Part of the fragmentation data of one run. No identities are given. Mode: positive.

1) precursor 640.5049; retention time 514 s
+++ (> 30 %) at m/z 623.505 / 624.513.
++ (5–30 %) at m/z 115.073 / 133.086 / 167.102 / 177.111 / 219.142 / 221.133 / 251.235 / 265.163 / 281.133 / 297.311 / 317.179 / 325.200 / 330.231 / 337.109 / 338.103 / 341.339 / 365.136 / 371.225 / 385.368 / 413.262 / 423.360 / 579.481 / 605.493 / 625.516 / 638.502 / 638.548.

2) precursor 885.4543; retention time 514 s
+++ (> 30 %) at m/z 153.052 / 177.089 / 187.184 / 273.022 / 337.107 / 341.264 / 343.264 / 399.175 / 414.235 / 437.268 / 483.242 / 491.388 / 496.332 / 509.311 / 541.379 / 545.242 / 546.234 / 563.354 / 564.357 / 569.887 / 573.390 / 676.592 / 698.665 / 745.338 / 751.654 / 763.455 / 764.459 / 881.544.

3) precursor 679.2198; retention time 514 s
+++ (> 30 %) at m/z 337.103 / 365.134.
++ (5–30 %) at m/z 338.106 / 366.137.
+ (≤ 5 %) at m/z 111.080 / 141.115 / 157.107 / 184.015 / 233.171 / 276.985 / 287.183 / 307.151 / 308.214 / 311.206 / 311.265 / 327.767 / 337.168 / 353.254 / 355.282 / 368.130 / 378.881 / 388.292 / 562.446 / 592.479 / 630.499 / 676.519 / 677.357 / 677.478.

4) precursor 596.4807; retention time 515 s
+++ (> 30 %) at m/z 579.480.
++ (5–30 %) at m/z 133.085 / 177.112 / 221.137 / 239.146 / 297.323 / 327.199 / 341.340 / 385.366 / 580.488 / 581.480 / 593.452.
+ (≤ 5 %) at m/z 97.099 / 125.055 / 126.100 / 132.086 / 178.116 / 197.233 / 265.166 / 271.267 / 287.156 / 309.186 / 328.200 / 365.142 / 386.363 / 429.394 / 535.457 / 578.516.

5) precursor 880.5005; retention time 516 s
+++ (> 30 %) at m/z 105.033 / 111.046 / 123.043 / 177.089 / 341.267 / 377.192 / 577.298 / 599.286 / 863.529 / 876.567.
++ (5–30 %) at m/z 101.059 / 106.036 / 109.102 / 223.124 / 325.221 / 342.273 / 373.213 / 416.362 / 447.332 / 478.255 / 509.309 / 536.571 / 541.371 / 545.236 / 563.354 / 763.472 / 865.503 / 877.518.

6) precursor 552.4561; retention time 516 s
+++ (> 30 %) at m/z 535.456 / 536.456.
++ (5–30 %) at m/z 115.111 / 133.086 / 177.110 / 185.134 / 221.142 / 243.175 / 283.173 / 341.342 / 355.076 / 537.468.
+ (≤ 5 %) at m/z 107.085 / 161.097 / 173.155 / 175.096 / 214.155 / 239.157 / 253.282 / 277.200 / 284.177 / 297.316 / 337.104 / 338.102 / 342.348 / 385.365 / 445.308 / 538.464.

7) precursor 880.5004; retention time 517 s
+++ (> 30 %) at m/z 177.089 / 341.266 / 377.192 / 451.351.
++ (5–30 %) at m/z 105.032 / 111.043 / 129.055 / 149.057 / 201.113 / 242.127 / 265.140 / 272.195 / 343.268 / 378.198 / 398.279 / 452.350 / 453.353 / 469.363 / 494.575 / 505.252 / 535.384 / 536.574 / 541.371 / 542.372 / 545.242 / 577.300 / 745.330 / 863.514.

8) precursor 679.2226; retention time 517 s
+++ (> 30 %) at m/z 337.103 / 365.136 / 366.137.
++ (5–30 %) at m/z 247.892 / 283.265 / 338.107 / 675.486 / 677.613.
+ (≤ 5 %) at m/z 127.073 / 133.102 / 149.057 / 159.117 / 271.218 / 281.217 / 284.266 / 286.173 / 322.127 / 345.159 / 362.238 / 367.135 / 383.329 / 403.298 / 477.375 / 515.258 / 552.368 / 598.433 / 636.354 / 677.478.

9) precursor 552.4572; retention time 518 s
+++ (> 30 %) at m/z 535.456 / 536.458.
++ (5–30 %) at m/z 125.137 / 133.086 / 158.964 / 161.133 / 177.109 / 189.013 / 195.116 / 221.138 / 237.150 / 243.177 / 247.171 / 249.213 / 253.284 / 279.271 / 283.172 / 284.182 / 311.209 / 311.694 / 341.336 / 365.142 / 385.368 / 386.375 / 387.278 / 516.468 / 537.001 / 537.460.

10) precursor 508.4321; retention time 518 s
+++ (> 30 %) at m/z 491.430 / 492.434.
++ (5–30 %) at m/z 133.085 / 177.111 / 221.132 / 227.133 / 239.148 / 240.149 / 341.343 / 493.434.
+ (≤ 5 %) at m/z 127.147 / 141.159 / 149.135 / 153.123 / 157.090 / 175.033 / 183.212 / 184.887 / 217.025 / 241.256 / 267.216 / 277.227 / 342.317 / 383.263 / 385.379 / 405.189 / 465.298 / 506.386.

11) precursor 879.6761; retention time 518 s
+++ (> 30 %) at m/z 451.351 / 469.365.
++ (5–30 %) at m/z 95.050 / 105.033 / 111.041 / 115.073 / 177.091 / 183.096 / 231.136 / 337.103 / 341.264 / 365.129 / 366.136 / 367.227 / 429.365 / 444.289 / 450.122 / 452.356 / 453.360 / 470.364 / 471.315 / 471.381 / 472.382 / 485.360 / 541.368 / 577.310 / 619.406 / 877.678.

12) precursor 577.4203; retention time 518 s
+++ (> 30 %) at m/z 337.103 / 365.132 / 568.936 / 569.432 / 569.933.
++ (5–30 %) at m/z 101.086 / 109.098 / 115.113 / 117.089 / 135.082 / 141.113 / 173.151 / 231.190 / 232.125 / 233.174 / 261.104 / 262.111 / 272.196 / 301.214 / 338.103 / 339.234 / 341.181 / 364.341 / 414.822 / 483.327 / 543.415 / 572.406 / 574.310.

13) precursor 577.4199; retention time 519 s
+++ (> 30 %) at m/z 337.100 / 568.932 / 569.435.
++ (5–30 %) at m/z 115.074 / 115.108 / 117.089 / 118.095 / 159.132 / 173.147 / 214.158 / 223.126 / 231.192 / 241.210 / 251.165 / 261.106 / 278.728 / 279.231 / 283.234 / 298.741 / 307.248 / 327.753 / 336.762 / 365.138 / 482.376 / 514.766 / 569.933 / 571.413 / 575.487.

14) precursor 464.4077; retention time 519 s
+++ (> 30 %) at m/z 447.402.
++ (5–30 %) at m/z 117.092 / 195.121 / 253.285 / 448.402.
+ (≤ 5 %) at m/z 132.090 / 133.087 / 139.144 / 151.093 / 155.179 / 169.190 / 177.110 / 204.181 / 209.013 / 219.206 / 241.168 / 264.156 / 282.030 / 283.013 / 315.232 / 337.149 / 341.331 / 365.132 / 366.308 / 407.308 / 425.347 / 449.048 / 462.355.

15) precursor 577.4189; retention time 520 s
+++ (> 30 %) at m/z 337.101 / 568.933 / 569.433.
++ (5–30 %) at m/z 115.110 / 117.091 / 173.151 / 175.132 / 214.154 / 231.191 / 232.198 / 233.173 / 251.186 / 261.108 / 269.715 / 290.235 / 298.737 / 327.758 / 338.107 / 356.782 / 357.278 / 365.136 / 429.282 / 569.939 / 570.437 / 571.412 / 571.910 / 574.533 / 575.477.

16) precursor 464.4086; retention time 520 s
+++ (> 30 %) at m/z 195.120 / 447.401.
++ (5–30 %) at m/z 133.087 / 155.177 / 177.108 / 196.126 / 253.284 / 341.340 / 365.143 / 448.407 / 449.410 / 462.356.
+ (≤ 5 %) at m/z 127.145 / 129.985 / 135.085 / 141.112 / 153.158 / 158.959 / 168.186 / 186.219 / 202.118 / 239.150 / 338.161 / 399.919 / 415.725 / 421.371 / 461.330 / 464.412.

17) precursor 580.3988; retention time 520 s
+++ (> 30 %) at m/z 568.931 / 569.434 / 577.446 / 577.948 / 578.446.
++ (5–30 %) at m/z 115.111 / 116.115 / 117.090 / 173.152 / 214.169 / 231.195 / 232.197 / 233.172 / 243.172 / 269.718 / 289.235 / 298.736 / 299.243 / 308.243 / 330.242 / 389.256 / 463.365 / 569.933 / 570.440 / 571.408 / 571.912 / 572.413 / 578.409.

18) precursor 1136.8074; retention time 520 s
+++ (> 30 %) at m/z 115.114 / 147.116 / 173.152 / 209.119 / 291.202 / 315.114 / 337.108 / 347.275 / 365.135 / 461.209 / 463.856 / 533.316 / 627.447 / 811.346 / 1033.137.
++ (5–30 %) at m/z 117.092 / 177.106 / 220.099 / 229.033 / 241.199 / 401.981 / 405.236 / 405.316 / 407.296 / 421.318 / 553.873 / 708.510 / 967.406.

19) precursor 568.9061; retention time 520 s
+++ (> 30 %) at m/z 117.090 / 173.151 / 231.194 / 233.172 / 243.171 / 269.718 / 337.306 / 482.376 / 555.415.
++ (5–30 %) at m/z 100.086 / 123.071 / 141.114 / 151.149 / 197.118 / 201.113 / 214.158 / 272.198 / 273.180 / 280.257 / 289.244 / 301.220 / 338.315 / 339.116 / 446.327 / 465.350 / 551.500 / 556.433 / 561.423.

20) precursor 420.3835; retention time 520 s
+++ (> 30 %) at m/z 133.083 / 151.095 / 403.378.
++ (5–30 %) at m/z 141.159 / 145.119 / 152.099 / 153.092 / 155.178 / 172.115 / 183.209 / 202.027 / 218.162 / 238.220 / 252.863 / 281.243 / 282.246 / 283.250 / 300.807 / 337.102 / 338.109 / 341.345 / 362.771 / 365.132 / 366.149 / 367.924 / 404.383 / 405.377.

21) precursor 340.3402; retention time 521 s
+++ (> 30 %) at m/z 163.073 / 338.106.
++ (5–30 %) at m/z 135.001 / 275.029 / 287.951 / 299.223 / 303.303 / 311.142 / 338.230 / 338.331 / 338.745.

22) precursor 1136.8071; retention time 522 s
+++ (> 30 %) at m/z 115.112 / 115.135 / 117.088 / 173.153 / 174.159 / 175.156 / 231.195 / 234.178 / 249.153 / 249.218 / 289.234 / 365.134 / 365.293 / 1119.828.
++ (5–30 %) at m/z 115.075 / 116.114 / 175.130 / 237.150 / 310.273 / 387.226 / 481.359 / 559.290 / 663.462 / 663.554 / 664.205 / 1011.707 / 1033.955 / 1134.759.

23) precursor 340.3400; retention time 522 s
+++ (> 30 %) at m/z 105.032 / 163.074 / 338.105.
++ (5–30 %) at m/z 240.232 / 337.098 / 338.345.

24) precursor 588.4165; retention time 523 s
+++ (> 30 %) at m/z 201.109 / 313.236 / 314.240.
++ (5–30 %) at m/z 111.046 / 111.080 / 115.114 / 129.055 / 141.088 / 155.108 / 173.157 / 182.100 / 191.162 / 217.192 / 232.198 / 269.250 / 277.220 / 280.177 / 295.217 / 318.884 / 338.092 / 364.181 / 423.271 / 459.289 / 491.097 / 563.328 / 568.417 / 571.415 / 572.429.

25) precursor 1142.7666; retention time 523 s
+++ (> 30 %) at m/z 1137.864 / 1138.871 / 1139.872 / 1140.871.
++ (5–30 %) at m/z 107.089 / 115.116 / 117.089 / 174.159 / 182.078 / 225.045 / 231.195 / 232.195 / 337.103 / 338.105 / 342.015 / 343.178 / 349.159 / 365.128 / 366.134 / 517.431 / 582.895 / 603.488 / 676.503 / 1009.698 / 1098.716 / 1103.796 / 1111.339 / 1140.794.

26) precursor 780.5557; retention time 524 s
+++ (> 30 %) at m/z 337.104 / 365.133.
++ (5–30 %) at m/z 111.117 / 117.094 / 145.122 / 173.152 / 183.112 / 214.161 / 233.171 / 255.230 / 261.110 / 291.219 / 301.224 / 327.764 / 338.107 / 355.083 / 360.186 / 366.135 / 367.142 / 465.368 / 482.316 / 537.484 / 559.387 / 772.106 / 777.401 / 777.638 / 778.524 / 778.568.

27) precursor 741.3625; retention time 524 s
+++ (> 30 %) at m/z 337.104 / 338.105.
++ (5–30 %) at m/z 96.961 / 149.058 / 175.136 / 212.233 / 247.183 / 267.153 / 303.119 / 310.277 / 325.278 / 327.254 / 327.750 / 339.230 / 374.274 / 400.031 / 406.310 / 420.360 / 465.253 / 512.351 / 571.170 / 573.472 / 582.913 / 602.365 / 623.455 / 725.536 / 737.533 / 738.633.

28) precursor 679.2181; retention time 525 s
+++ (> 30 %) at m/z 337.103 / 365.134 / 366.138.
++ (5–30 %) at m/z 261.107 / 283.263 / 338.108 / 339.110.
+ (≤ 5 %) at m/z 105.070 / 106.038 / 139.069 / 164.079 / 191.031 / 232.140 / 262.111 / 284.272 / 320.285 / 366.037 / 411.298 / 562.432 / 588.384 / 637.573 / 663.438 / 675.455 / 676.225 / 676.482 / 677.306 / 677.414 / 677.449.

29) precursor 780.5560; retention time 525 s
+++ (> 30 %) at m/z 337.102 / 365.134.
++ (5–30 %) at m/z 115.111 / 117.090 / 163.073 / 173.147 / 175.128 / 231.194 / 291.215 / 338.109 / 343.156 / 344.154 / 365.199 / 366.138 / 465.370 / 466.375 / 778.670.
+ (≤ 5 %) at m/z 203.112 / 214.149 / 261.710 / 369.257 / 371.235 / 427.286 / 576.232 / 772.091 / 773.100 / 776.604 / 776.672.

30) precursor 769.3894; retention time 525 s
+++ (> 30 %) at m/z 365.136.
++ (5–30 %) at m/z 105.035 / 115.118 / 119.083 / 149.125 / 163.072 / 173.154 / 190.904 / 232.119 / 233.175 / 243.109 / 243.934 / 272.258 / 289.229 / 291.213 / 291.254 / 328.254 / 337.111 / 349.273 / 356.783 / 366.135 / 404.245 / 486.328 / 513.351 / 603.483 / 610.301 / 766.615 / 767.613.

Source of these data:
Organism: Homo sapiens
MS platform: maXis
Study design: Skin swabs from two human subjects were collected over a grid of body sites and time points to map molecules across the skin surface. Beauty products, chemical standards, cosmetic ingredients, human cells and microbe extracts were run as references for molecular networking.
Material: skin swab
Title: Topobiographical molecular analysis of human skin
